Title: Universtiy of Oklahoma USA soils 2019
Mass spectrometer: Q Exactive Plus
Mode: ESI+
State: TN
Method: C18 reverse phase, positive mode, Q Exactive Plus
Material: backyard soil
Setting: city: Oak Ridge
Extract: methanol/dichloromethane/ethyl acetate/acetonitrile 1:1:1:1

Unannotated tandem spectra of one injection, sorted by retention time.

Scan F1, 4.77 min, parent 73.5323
Mid (5 to 30%): 68.5486, 56.0911, 68.7779. High (over 30%): 56.0501, 70.4261, 57.0341.

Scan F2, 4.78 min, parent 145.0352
Low (up to 5%): 60.9871, 121.9662, 104.0089. Mid (5 to 30%): 145.0350, 97.0079, 78.9975. High (over 30%): 122.0192.

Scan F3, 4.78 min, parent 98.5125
High (over 30%): 56.9655.

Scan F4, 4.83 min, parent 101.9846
Mid (5 to 30%): 88.0235, 70.0131. High (over 30%): 56.9655, 79.0183.

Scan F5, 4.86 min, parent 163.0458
Low (up to 5%): 105.0338, 84.9602. Mid (5 to 30%): 139.9820, 116.9665, 80.9456, 138.0341, 122.0189. High (over 30%): 140.0297, 163.0457.

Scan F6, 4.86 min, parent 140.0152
Mid (5 to 30%): 56.9655, 116.9722, 114.0890. High (over 30%): 74.0970.

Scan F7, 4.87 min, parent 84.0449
Low (up to 5%): 67.0548, 60.9583. Mid (5 to 30%): 56.0502. High (over 30%): 84.0449.

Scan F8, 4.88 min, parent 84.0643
High (over 30%): 56.0502.

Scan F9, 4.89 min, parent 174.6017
Mid (5 to 30%): 58.9612, 122.0194, 102.9704, 113.9638, 99.9873, 163.0935, 141.9586, 56.9654, 123.0227, 148.0877, 159.9694, 150.0142. High (over 30%): 84.9601, 92.9500.

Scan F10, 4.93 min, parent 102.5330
Mid (5 to 30%): 88.0235, 70.0131. High (over 30%): 56.9655, 79.0183.

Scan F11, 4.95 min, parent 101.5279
Mid (5 to 30%): 70.0131, 88.0235. High (over 30%): 56.9655, 79.0183.

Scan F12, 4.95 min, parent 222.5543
Low (up to 5%): 174.9847, 97.9917. Mid (5 to 30%): 194.9912, 56.9655, 181.9856, 158.9695. High (over 30%): 176.9804, 199.9964.

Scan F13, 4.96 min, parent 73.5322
Mid (5 to 30%): 63.0547, 51.9935, 69.9200. High (over 30%): 56.0502, 55.0550, 57.0343.

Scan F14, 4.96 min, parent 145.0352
Low (up to 5%): 104.0089, 121.9663, 60.9871. Mid (5 to 30%): 145.0351, 97.0079, 78.9975. High (over 30%): 122.0193.

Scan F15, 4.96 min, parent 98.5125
High (over 30%): 56.9655.

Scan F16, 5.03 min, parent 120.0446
Mid (5 to 30%): 120.0445, 85.8714. High (over 30%): 102.0916.

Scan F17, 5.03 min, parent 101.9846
Mid (5 to 30%): 88.0235, 70.0131. High (over 30%): 56.9655, 79.0183.

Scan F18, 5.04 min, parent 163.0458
Mid (5 to 30%): 139.9820, 116.9663, 138.0338, 80.9456, 84.9601, 122.0189, 105.0339. High (over 30%): 140.0297, 163.0456.

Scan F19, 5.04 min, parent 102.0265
Mid (5 to 30%): 88.0235, 70.0131. High (over 30%): 56.9655, 79.0183.

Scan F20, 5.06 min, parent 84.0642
High (over 30%): 56.0502.

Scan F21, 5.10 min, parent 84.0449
Low (up to 5%): 70.0765, 70.0725, 67.0546. Mid (5 to 30%): 56.0502. High (over 30%): 84.0448.

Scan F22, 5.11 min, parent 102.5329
Low (up to 5%): 70.9307. Mid (5 to 30%): 88.0236, 70.0132. High (over 30%): 56.9655, 79.0183.

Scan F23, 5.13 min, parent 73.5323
Mid (5 to 30%): 71.8087, 56.9605, 56.7453. High (over 30%): 56.0502, 57.0342.

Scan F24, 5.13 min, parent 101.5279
Mid (5 to 30%): 70.0131, 88.0235. High (over 30%): 56.9654, 79.0183.

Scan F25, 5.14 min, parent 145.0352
Low (up to 5%): 60.9871, 104.0089. Mid (5 to 30%): 145.0351, 97.0079, 78.9975, 121.9664. High (over 30%): 122.0193.

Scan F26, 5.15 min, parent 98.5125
High (over 30%): 56.9655.

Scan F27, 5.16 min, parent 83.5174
Mid (5 to 30%): 72.8062, 66.7618, 61.8134, 79.3135. High (over 30%): 56.0501.

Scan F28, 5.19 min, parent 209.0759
Low (up to 5%): 167.0128. Mid (5 to 30%): 143.9966, 102.9704, 85.9636, 125.9861, 56.9654, 145.0007, 185.9686, 202.0383, 188.0229, 59.0498, 126.9897. High (over 30%): 84.9601.

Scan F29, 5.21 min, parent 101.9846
Mid (5 to 30%): 88.0235, 70.0131. High (over 30%): 56.9655, 79.0183.

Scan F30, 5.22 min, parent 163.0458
Low (up to 5%): 105.0336, 84.9603. Mid (5 to 30%): 139.9819, 116.9663, 138.0340, 80.9454, 122.0191. High (over 30%): 140.0297, 163.0456.

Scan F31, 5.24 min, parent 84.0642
High (over 30%): 56.0502.

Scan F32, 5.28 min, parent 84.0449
Low (up to 5%): 58.8984, 77.9381. Mid (5 to 30%): 56.0502. High (over 30%): 84.0448.

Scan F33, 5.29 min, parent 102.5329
Mid (5 to 30%): 88.0235, 70.0131. High (over 30%): 56.9655, 79.0184.

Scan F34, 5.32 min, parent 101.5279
Mid (5 to 30%): 70.0131, 88.0235. High (over 30%): 56.9655, 79.0183.

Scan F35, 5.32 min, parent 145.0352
Low (up to 5%): 60.9871, 104.0087. Mid (5 to 30%): 145.0351, 97.0079, 78.9975, 121.9662. High (over 30%): 122.0193.

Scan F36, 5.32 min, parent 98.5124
High (over 30%): 56.9655.

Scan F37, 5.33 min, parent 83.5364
High (over 30%): 56.0502, 52.3158, 71.1263, 74.9559.

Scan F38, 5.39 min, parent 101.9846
Mid (5 to 30%): 88.0236, 70.0131. High (over 30%): 56.9655, 79.0184.

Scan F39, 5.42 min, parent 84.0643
Low (up to 5%): 61.0363. High (over 30%): 56.0502.

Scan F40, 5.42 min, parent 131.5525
Low (up to 5%): 60.9872. Mid (5 to 30%): 97.0079, 104.0086, 80.9930, 78.9974. High (over 30%): 122.0193, 99.0036, 86.0968.

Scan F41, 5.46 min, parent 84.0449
Low (up to 5%): 79.9248, 77.8749. Mid (5 to 30%): 56.0502. High (over 30%): 84.0448.

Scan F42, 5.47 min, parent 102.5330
Mid (5 to 30%): 88.0235, 70.0132. High (over 30%): 56.9655, 79.0184.

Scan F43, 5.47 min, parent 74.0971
Low (up to 5%): 57.0707, 56.9934. Mid (5 to 30%): 56.0502, 57.0341. High (over 30%): 74.0970.

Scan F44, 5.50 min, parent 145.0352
Low (up to 5%): 60.9871, 104.0087. Mid (5 to 30%): 145.0351, 97.0079, 121.9662, 78.9975. High (over 30%): 122.0193.

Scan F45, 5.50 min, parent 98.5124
High (over 30%): 56.9655.

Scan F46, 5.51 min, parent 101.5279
Mid (5 to 30%): 70.0131, 88.0235. High (over 30%): 56.9654, 79.0183.

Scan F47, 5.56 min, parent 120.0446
Low (up to 5%): 106.0549. Mid (5 to 30%): 120.0446. High (over 30%): 102.0917.

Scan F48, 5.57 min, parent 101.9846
Mid (5 to 30%): 88.0236, 70.0131. High (over 30%): 56.9655, 79.0183.

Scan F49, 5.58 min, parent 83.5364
High (over 30%): 70.8947, 56.0500.

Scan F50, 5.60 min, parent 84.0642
High (over 30%): 56.0502.

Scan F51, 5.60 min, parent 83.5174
High (over 30%): 56.0501, 76.6872.

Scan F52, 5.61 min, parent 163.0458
Low (up to 5%): 80.9457, 84.9600. Mid (5 to 30%): 139.9819, 116.9661, 105.0336, 122.0192, 138.0342. High (over 30%): 140.0296, 163.0457.

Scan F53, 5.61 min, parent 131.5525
Low (up to 5%): 80.9932, 104.0090. Mid (5 to 30%): 97.0078, 78.9974. High (over 30%): 122.0192, 86.0968, 99.0035.

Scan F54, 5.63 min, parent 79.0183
Mid (5 to 30%): 71.0549, 61.0114, 70.8984, 64.1603, 71.0583, 58.5296, 67.1958. High (over 30%): 79.0217, 63.9985.

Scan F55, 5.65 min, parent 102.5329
Mid (5 to 30%): 88.0235, 70.0131. High (over 30%): 56.9655, 79.0184.

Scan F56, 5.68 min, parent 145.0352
Low (up to 5%): 104.0087, 60.9871, 62.9297. Mid (5 to 30%): 145.0350, 97.0079, 121.9661, 78.9975. High (over 30%): 122.0193.

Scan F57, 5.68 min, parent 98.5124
High (over 30%): 56.9655.

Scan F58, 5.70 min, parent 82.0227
Low (up to 5%): 79.1822, 60.1678. Mid (5 to 30%): 67.5105, 71.8149, 51.9871. High (over 30%): 56.9655.

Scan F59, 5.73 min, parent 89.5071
Low (up to 5%): 73.0418. Mid (5 to 30%): 61.0290, 72.0448. High (over 30%): 72.0813.

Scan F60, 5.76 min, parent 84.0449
Low (up to 5%): 77.0150. Mid (5 to 30%): 56.0502. High (over 30%): 84.0448.

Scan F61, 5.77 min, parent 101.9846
Mid (5 to 30%): 88.0235, 70.0131. High (over 30%): 56.9655, 79.0183.

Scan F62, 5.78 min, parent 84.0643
Mid (5 to 30%): 67.0547. High (over 30%): 56.0502.

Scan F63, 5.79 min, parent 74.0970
Low (up to 5%): 57.0705, 71.5532, 57.0000, 72.0449. Mid (5 to 30%): 56.0502, 57.0342. High (over 30%): 74.0970.

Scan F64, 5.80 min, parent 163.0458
Low (up to 5%): 80.9455. Mid (5 to 30%): 139.9819, 105.0336, 116.9665, 138.0340, 122.0194, 84.9601. High (over 30%): 140.0297, 163.0457.

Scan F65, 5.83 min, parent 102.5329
Mid (5 to 30%): 88.0236, 70.0133. High (over 30%): 56.9655, 79.0184.

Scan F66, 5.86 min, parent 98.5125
Low (up to 5%): 70.0657. High (over 30%): 56.9655.

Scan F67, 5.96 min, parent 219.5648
Low (up to 5%): 53.0393. Mid (5 to 30%): 56.9655, 95.0495, 215.0225, 179.0012, 163.0277, 106.0372. High (over 30%): 105.0338, 197.0120.

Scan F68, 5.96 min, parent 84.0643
High (over 30%): 56.0502.

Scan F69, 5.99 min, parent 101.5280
Low (up to 5%): 59.0610. Mid (5 to 30%): 88.0235, 70.0131. High (over 30%): 56.9655, 79.0183.

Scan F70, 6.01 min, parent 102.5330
Mid (5 to 30%): 88.0234, 70.0131. High (over 30%): 56.9655, 79.0184.

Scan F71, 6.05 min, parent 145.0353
Low (up to 5%): 104.0088, 60.9872. Mid (5 to 30%): 145.0352, 97.0080, 121.9662, 78.9975, 62.9297. High (over 30%): 122.0193.

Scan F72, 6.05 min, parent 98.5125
Mid (5 to 30%): 69.9192. High (over 30%): 56.9655.

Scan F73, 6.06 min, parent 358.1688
Low (up to 5%): 263.1313, 346.6602, 291.1274, 256.0610. Mid (5 to 30%): 358.1681, 353.1630, 326.1478, 337.6551, 56.9655, 281.1420. High (over 30%): 335.1522, 317.1413.

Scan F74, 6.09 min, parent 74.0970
Low (up to 5%): 57.0706. Mid (5 to 30%): 56.0502, 57.0342. High (over 30%): 74.0969.

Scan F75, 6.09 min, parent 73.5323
Mid (5 to 30%): 57.0342, 55.4939. High (over 30%): 56.0502, 70.1213.

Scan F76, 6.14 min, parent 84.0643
High (over 30%): 56.0502.

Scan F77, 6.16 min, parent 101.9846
Mid (5 to 30%): 88.0235, 70.0131. High (over 30%): 56.9655, 79.0183.

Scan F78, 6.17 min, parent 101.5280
Low (up to 5%): 59.0610. Mid (5 to 30%): 88.0235, 70.0131. High (over 30%): 56.9654, 79.0183.

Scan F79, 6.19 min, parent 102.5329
Mid (5 to 30%): 88.0235, 70.0132. High (over 30%): 56.9655, 79.0183.

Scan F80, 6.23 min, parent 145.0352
Low (up to 5%): 60.9871, 104.0088. Mid (5 to 30%): 145.0351, 121.9661, 97.0079, 62.9297, 78.9974. High (over 30%): 122.0192.

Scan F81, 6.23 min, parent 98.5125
Low (up to 5%): 57.0454. High (over 30%): 56.9655.

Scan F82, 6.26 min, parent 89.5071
Mid (5 to 30%): 61.0290, 72.0450. High (over 30%): 72.0813.

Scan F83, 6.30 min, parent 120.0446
Mid (5 to 30%): 74.0605, 120.0447, 103.0540, 58.0660. High (over 30%): 102.0916.

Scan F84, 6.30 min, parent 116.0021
Low (up to 5%): 74.0241, 88.0762. Mid (5 to 30%): 56.9654. High (over 30%): 70.0657.

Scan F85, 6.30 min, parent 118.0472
Mid (5 to 30%): 55.0549. High (over 30%): 72.0813, 59.0736, 58.0658.

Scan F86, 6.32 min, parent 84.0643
High (over 30%): 56.0502.

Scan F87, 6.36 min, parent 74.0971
Low (up to 5%): 70.8740, 57.0704, 57.0454, 52.9243, 72.0485. Mid (5 to 30%): 56.0502, 57.0343. High (over 30%): 74.0970.

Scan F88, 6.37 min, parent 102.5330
Mid (5 to 30%): 88.0235, 70.0131. High (over 30%): 56.9655, 79.0184.

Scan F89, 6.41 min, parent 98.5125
Low (up to 5%): 57.0454. High (over 30%): 56.9655.

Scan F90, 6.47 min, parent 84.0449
Mid (5 to 30%): 56.0502. High (over 30%): 84.0448.

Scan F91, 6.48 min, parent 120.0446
Mid (5 to 30%): 120.0452, 92.0498, 81.9337, 65.0393. High (over 30%): 102.0916.
